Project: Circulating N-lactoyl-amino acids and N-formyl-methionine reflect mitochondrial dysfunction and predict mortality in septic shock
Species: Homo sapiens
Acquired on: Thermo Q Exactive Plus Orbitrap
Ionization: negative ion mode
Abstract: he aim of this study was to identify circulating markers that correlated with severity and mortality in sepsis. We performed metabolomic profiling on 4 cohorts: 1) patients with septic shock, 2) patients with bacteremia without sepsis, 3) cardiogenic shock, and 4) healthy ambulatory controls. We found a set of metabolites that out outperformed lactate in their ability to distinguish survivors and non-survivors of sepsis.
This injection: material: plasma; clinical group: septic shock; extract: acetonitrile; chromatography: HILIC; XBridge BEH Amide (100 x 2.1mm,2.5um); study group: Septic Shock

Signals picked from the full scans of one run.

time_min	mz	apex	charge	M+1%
4.00	250.835	5.6e4	-	-
4.00	292.846	4.2e4	-	-
4.00	272.883	4.0e4	-	-
4.00	190.879	4.0e4	-	-
4.00	212.887	3.5e4	-	-
4.02	119.017	1.5e5	-	-
4.02	121.944	1.0e5	-	-
4.02	127.001	8.8e4	-	-
4.02	118.970	7.0e4	-	-
4.02	142.910	6.0e4	-	-
4.02	181.010	5.7e4	-	-
4.02	236.971	5.2e4	-	-
4.02	100.986	3.5e4	-	-
4.04	133.051	7.0e5	-	-
4.04	227.104	6.6e5	-	-
4.04	327.652	4.0e5	-	-
4.04	415.125	3.8e5	-	-
4.04	156.991	2.8e5	-	-
4.04	114.936	1.4e5	-	-
4.04	256.060	4.1e4	-	-
4.04	307.104	3.8e4	-	-
4.06	261.041	9.0e5	-	-
4.06	188.056	7.9e5	-	-
4.06	245.114	4.1e5	-	-
4.06	443.156	3.2e5	-	-
4.06	263.038	2.8e5	-	-
4.06	319.000	2.3e5	-	-
4.06	285.086	1.9e5	-	-
4.06	116.051	1.8e5	-	-
4.06	225.065	1.8e5	-	-
4.06	320.997	1.7e5	-	-
4.06	525.059	1.3e5	-	-
4.06	220.065	9.1e4	-	-
4.06	398.213	8.1e4	-	-
4.08	165.019	5.6e5	-	-
4.08	326.644	5.2e5	-	-
4.08	331.033	2.3e5	-	-
4.08	277.015	1.6e5	-	-
4.10	131.035	8.0e5	-	-
4.10	270.975	7.5e5	-	-
4.10	87.045	7.3e5	-	-
4.10	291.996	7.1e5	-	-
4.10	301.166	5.9e5	-	-
4.10	425.147	5.6e5	-	-
4.10	356.070	5.6e5	-	-
4.10	273.985	4.9e5	-	-
4.10	217.030	4.8e5	-	-
4.10	147.030	4.8e5	-	-
4.10	287.990	4.0e5	-	-
4.10	114.024	3.6e5	-	-
4.10	147.066	3.3e5	-	-
4.10	359.080	3.2e5	-	-
4.10	647.350	3.0e5	-	-
4.10	283.012	2.3e5	-	-
4.10	269.979	2.2e5	-	-
4.10	291.000	2.1e5	-	-
4.10	99.020	1.8e5	-	-
4.10	196.008	1.7e5	-	-
4.10	117.034	1.6e5	-	-
4.10	195.066	1.6e5	-	-
4.10	134.865	1.5e5	-	-
4.10	289.986	1.5e5	-	-
4.10	72.009	1.5e5	-	-
4.10	217.034	1.4e5	-	-
4.10	220.045	9.1e4	-	-
4.12	71.014	9.5e5	-	-
4.12	328.140	9.3e5	-	-
4.12	603.323	9.2e5	1	39
4.12	256.103	8.9e5	-	-
4.12	185.076	8.1e5	-	-
4.12	93.039	6.6e5	-	-
4.12	222.030	6.5e5	-	-
4.12	146.061	6.4e5	-	-
4.12	174.037	6.4e5	-	-
4.12	118.030	5.8e5	-	-
4.12	399.130	5.6e5	1	26
4.12	74.024	5.0e5	-	-
4.12	196.048	4.8e5	-	-
4.12	207.058	4.7e5	-	-
4.12	428.157	4.2e5	-	-
4.12	277.074	4.2e5	-	-
4.12	246.075	3.7e5	-	-
4.12	227.032	3.3e5	-	-
4.12	235.045	2.9e5	-	-
4.12	265.036	2.8e5	-	-
4.12	413.109	2.7e5	-	-
4.12	276.085	2.7e5	-	-
4.12	165.069	2.6e5	-	-
4.12	371.105	2.5e5	-	-
4.12	224.027	1.9e5	-	-
4.12	88.568	1.7e5	-	-
4.12	217.012	1.6e5	-	-
4.12	424.151	1.5e5	-	-
4.12	339.056	1.3e5	-	-
4.12	238.055	1.3e5	-	-
4.12	259.013	1.1e5	-	-
4.12	220.022	1.1e5	-	-
4.12	340.034	9.0e4	-	-
4.14	171.027	9.3e5	-	-
4.14	89.036	8.8e5	-	-
4.14	279.099	7.4e5	-	-
4.14	206.067	5.7e5	-	-
4.14	328.151	4.6e5	-	-
4.14	144.045	4.0e5	-	-
4.14	551.248	3.5e5	-	-
4.14	364.128	3.3e5	-	-
4.14	280.083	2.4e5	-	-
4.14	146.983	2.2e5	-	-
4.14	209.067	1.8e5	-	-
4.14	160.040	1.7e5	-	-
4.14	135.027	1.6e5	-	-
4.14	399.114	1.4e5	-	-
4.14	276.077	9.8e4	-	-
4.14	154.012	9.0e4	-	-
4.16	202.068	8.2e5	-	-
4.16	507.221	5.7e5	-	-
4.16	306.086	4.2e5	-	-
4.16	205.078	3.7e5	-	-
4.16	104.044	3.3e5	-	-
4.16	92.065	3.3e5	-	-
4.16	529.203	3.1e5	-	-
4.16	495.225	2.5e5	-	-
4.16	271.626	2.4e5	-	-
4.16	553.246	2.4e5	-	-
4.16	385.114	1.5e5	-	-
4.17	509.220	2.1e5	-	-
4.17	115.015	6.1e4	-	-
4.19	221.006	5.9e5	-	-
4.19	463.195	5.6e5	-	-
4.19	190.043	5.5e5	-	-
4.19	202.072	4.2e5	-	-
4.19	485.177	3.8e5	-	-
4.19	336.657	1.7e5	-	-
4.19	98.967	1.4e5	-	-
4.19	313.057	1.2e5	-	-
4.19	449.200	1.1e5	-	-
4.19	132.027	8.0e4	-	-
4.21	133.051	8.9e5	-	-
4.21	173.057	8.5e5	-	-
4.21	419.169	7.2e5	-	-
4.21	441.151	5.6e5	-	-
4.21	286.062	4.7e5	-	-
4.21	465.194	3.5e5	-	-
4.21	446.188	3.2e5	-	-
4.21	405.174	2.8e5	-	-
4.21	289.072	2.6e5	-	-
4.21	174.017	2.6e5	-	-
4.21	481.210	2.6e5	-	-
4.21	443.148	2.1e5	-	-
4.21	129.092	1.0e5	-	-
4.21	177.016	9.7e4	-	-
4.21	414.170	9.0e4	-	-
4.23	190.072	8.0e5	-	-
4.23	129.019	6.6e5	-	-
4.23	397.124	5.8e5	-	-
4.23	375.143	4.5e5	-	-
4.23	421.168	3.9e5	-	-
4.23	212.090	3.5e5	-	-
4.23	99.009	3.3e5	-	-
4.23	116.072	3.2e5	-	-
4.23	158.082	2.4e5	-	-
4.23	247.063	1.8e5	-	-
4.23	361.148	1.7e5	-	-
4.23	399.121	1.6e5	-	-
4.23	440.194	1.2e5	-	-
4.23	220.976	1.2e5	-	-
4.23	250.073	1.1e5	-	-
4.23	225.113	9.7e4	-	-
4.23	148.991	6.9e4	-	-
4.23	343.995	6.0e4	-	-
4.23	135.045	4.9e4	-	-
4.23	193.071	4.9e4	-	-
4.25	82.954	8.8e5	-	-
4.25	203.071	6.3e5	-	-
4.25	353.099	4.0e5	-	-
4.25	452.077	1.6e5	-	-
4.25	251.128	1.4e5	-	-
4.25	186.077	1.2e5	-	-
4.25	170.080	9.8e4	-	-
4.25	202.068	8.1e4	-	-
4.25	145.051	5.2e4	-	-
4.27	233.078	5.6e5	-	-
4.27	377.143	4.0e5	-	-
4.27	143.046	3.9e5	-	-
4.27	253.050	2.8e5	-	-
4.27	317.122	2.3e5	-	-
4.27	296.074	1.5e5	-	-
4.27	95.025	1.4e5	-	-
4.27	355.097	1.1e5	-	-
4.27	116.984	1.0e5	-	-
4.27	152.033	8.8e4	-	-
4.27	119.045	7.4e4	-	-
4.27	171.139	6.4e4	-	-
4.27	137.024	5.6e4	-	-
4.27	227.202	5.0e4	-	-
4.29	103.015	8.1e5	-	-
4.29	217.052	4.6e5	-	-
4.29	124.002	2.6e5	-	-
4.29	220.063	2.6e5	-	-
4.29	166.984	1.3e5	-	-
4.29	401.145	1.2e5	-	-
4.29	216.056	1.2e5	-	-
4.29	231.068	7.6e4	-	-
4.29	125.036	5.6e4	-	-
4.29	219.066	5.5e4	-	-
4.29	139.015	4.0e4	-	-
4.29	127.040	3.9e4	-	-
4.29	378.242	3.8e4	-	-
4.31	153.030	9.7e5	1	6
4.31	216.088	8.0e5	-	-
4.31	265.044	4.7e5	-	-
4.31	301.021	4.4e5	-	-
4.31	325.065	2.3e5	-	-
4.31	273.096	1.7e5	-	-
4.31	303.018	1.6e5	-	-
4.31	509.113	1.4e5	-	-
4.31	244.059	1.4e5	-	-
4.31	293.088	9.8e4	-	-
4.31	328.040	9.4e4	-	-
4.31	155.046	8.8e4	-	-
4.31	279.039	7.1e4	-	-
4.31	183.041	6.8e4	-	-
4.31	159.030	5.8e4	-	-
4.31	327.045	5.1e4	-	-
4.31	122.036	3.3e4	-	-
4.31	119.079	3.2e4	-	-
4.33	333.117	3.5e5	-	-
4.33	306.058	3.4e5	-	-
4.33	487.132	3.4e5	-	-
4.33	427.085	3.1e5	-	-
4.33	309.072	2.1e5	-	-
4.33	327.024	1.9e5	-	-
4.33	372.076	1.4e5	-	-
4.33	449.067	9.8e4	-	-
4.33	311.070	8.3e4	-	-
4.33	329.021	7.5e4	-	-
4.33	383.024	5.2e4	-	-
4.33	407.069	4.3e4	-	-
4.35	223.061	7.0e5	1	11
4.35	254.080	5.3e5	-	-
4.35	309.668	2.4e5	2	30
4.35	139.026	2.3e5	-	-
4.35	256.077	1.9e5	-	-
4.35	281.099	1.7e5	-	-
4.35	389.021	1.4e5	-	-
4.35	217.083	1.4e5	-	-
4.35	527.213	1.2e5	1	30
4.35	384.080	1.1e5	-	-
4.37	85.005	6.2e5	-	-
4.37	613.359	5.9e5	1	41
4.37	140.010	4.9e5	-	-
4.37	343.103	3.6e5	-	-
4.37	510.230	2.4e5	2	63
4.37	184.013	1.7e5	-	-
4.37	96.021	1.6e5	-	-
4.37	244.083	1.6e5	-	-
4.37	97.005	1.5e5	-	-
4.37	204.998	1.0e5	-	-
4.37	265.019	7.3e4	-	-
4.39	165.005	9.3e5	1	4
4.39	120.038	5.9e5	-	-
4.39	200.104	4.4e5	1	8
4.39	289.070	3.6e5	-	-
4.39	244.094	1.9e5	-	-
4.39	289.090	1.8e5	-	-
4.39	227.129	1.7e5	-	-
4.39	240.975	1.6e5	-	-
4.39	300.039	1.2e5	-	-
4.39	291.067	1.1e5	-	-
4.39	119.039	9.4e4	-	-
4.39	376.200	9.0e4	2	38
4.39	154.062	8.4e4	-	-
4.39	119.039	7.2e4	-	-
4.39	242.972	6.6e4	-	-
4.39	280.071	6.1e4	-	-
4.39	119.030	5.9e4	-	-
4.39	223.009	5.4e4	-	-
4.39	313.114	5.0e4	-	-
4.39	119.041	3.2e4	-	-
4.41	144.030	1.7e5	-	-
4.41	261.029	1.6e5	-	-
4.41	157.123	1.3e5	-	-
4.41	217.091	7.8e4	-	-
4.41	252.064	7.4e4	-	-
4.41	308.661	6.4e4	-	-
4.41	222.086	5.6e4	-	-
4.41	201.027	5.4e4	-	-
4.41	156.067	4.8e4	-	-
4.41	250.981	4.7e4	-	-
4.41	122.000	4.6e4	-	-
4.41	347.022	4.0e4	-	-
4.41	344.959	3.8e4	-	-
4.43	212.090	4.1e5	-	-
4.43	414.171	3.8e5	1	18
4.43	194.906	2.1e5	-	-
4.43	208.935	2.0e5	-	-
4.43	233.026	1.7e5	-	-
4.43	170.080	1.6e5	-	-
4.43	172.958	1.6e5	-	-
4.43	131.084	1.5e5	-	-
4.43	146.966	9.8e4	-	-
4.43	222.937	8.4e4	-	-
4.43	210.932	7.7e4	-	-
4.43	164.978	6.1e4	-	-
4.43	235.072	5.6e4	-	-
4.43	238.968	4.2e4	-	-
4.43	195.906	4.2e4	-	-
4.43	294.094	4.0e4	-	-
4.43	99.045	3.7e4	-	-
4.43	196.994	3.3e4	-	-
4.45	219.078	2.0e5	-	-
4.45	172.062	1.7e5	-	-
4.45	212.024	1.4e5	-	-
4.45	188.046	1.4e5	-	-
4.45	74.962	6.5e4	-	-
4.45	156.965	6.5e4	-	-
4.45	138.988	3.2e4	-	-
4.47	181.009	3.8e5	1	5
4.47	116.973	3.4e5	-	-
4.47	246.981	2.3e5	-	-
4.47	118.969	1.2e5	-	-
4.47	263.012	9.4e4	-	-
4.47	328.984	9.1e4	-	-
4.47	286.974	8.3e4	-	-
4.47	300.084	7.4e4	-	-
4.47	158.046	6.3e4	-	-
4.47	351.178	6.0e4	-	-
4.47	280.979	4.6e4	-	-
4.47	265.075	4.0e4	-	-
4.47	304.940	3.6e4	-	-
4.49	128.035	6.1e5	1	7
4.49	152.996	4.3e5	-	-
4.49	381.152	3.8e5	-	-
4.49	99.007	3.6e5	-	-
4.49	231.099	2.1e5	-	-
4.49	204.971	1.6e5	-	-
4.49	218.020	1.2e5	-	-
4.49	182.044	1.1e5	-	-
4.49	100.986	1.1e5	-	-
4.49	305.024	6.9e4	-	-
4.49	117.929	6.4e4	-	-
4.49	262.955	5.9e4	-	-
4.49	345.016	5.9e4	-	-
4.49	220.945	5.7e4	-	-
4.49	282.156	5.2e4	-	-
4.49	270.942	4.6e4	-	-
4.49	198.976	3.8e4	-	-
4.49	320.971	3.7e4	-	-
4.51	283.078	8.8e5	1	9
4.51	260.023	7.9e5	-	-
4.51	133.051	4.5e5	-	-
4.51	187.072	3.8e5	-	-
4.51	282.005	3.4e5	-	-
4.51	233.057	3.3e5	1	15
4.51	137.036	2.9e5	-	-
4.51	220.083	2.5e5	-	-
4.51	211.082	2.4e5	-	-
4.51	249.079	2.3e5	-	-
4.51	234.976	1.8e5	-	-
4.51	304.044	1.4e5	-	-
4.51	252.089	1.3e5	-	-
4.51	280.104	1.2e5	-	-
4.51	255.035	6.8e4	-	-
4.51	93.046	6.7e4	-	-
4.51	248.083	6.6e4	-	-
4.51	194.067	5.7e4	-	-
4.51	380.137	5.6e4	-	-
4.51	306.041	5.5e4	-	-
4.51	162.049	4.9e4	-	-
4.51	364.009	4.4e4	-	-
4.53	163.061	8.3e5	1	6
4.53	74.025	5.6e5	-	-
4.53	311.116	4.6e5	-	-
4.53	300.112	3.2e5	-	-
4.53	392.131	2.6e5	-	-
4.53	100.041	2.0e5	-	-
4.53	176.056	1.7e5	1	19
4.53	243.099	1.3e5	-	-
4.53	138.017	9.4e4	-	-
4.53	337.125	8.9e4	-	-
4.53	250.987	4.6e4	-	-
4.53	182.989	4.5e4	-	-
4.55	279.089	9.7e5	-	-
4.55	369.134	7.1e5	1	18
4.55	203.037	5.3e5	-	-
4.55	230.047	3.4e5	-	-
4.55	363.141	2.8e5	-	-
4.55	235.063	2.5e5	-	-
4.55	278.093	2.4e5	-	-
4.55	188.036	2.4e5	-	-
4.55	206.002	2.4e5	-	-
4.55	319.077	2.3e5	-	-
4.55	173.026	2.1e5	-	-
4.55	398.140	1.2e5	-	-
4.55	193.023	1.1e5	-	-
4.55	154.015	1.0e5	-	-
4.55	233.021	1.0e5	-	-
4.55	185.013	1.0e5	-	-
4.55	270.039	9.6e4	-	-
4.55	253.044	9.5e4	-	-
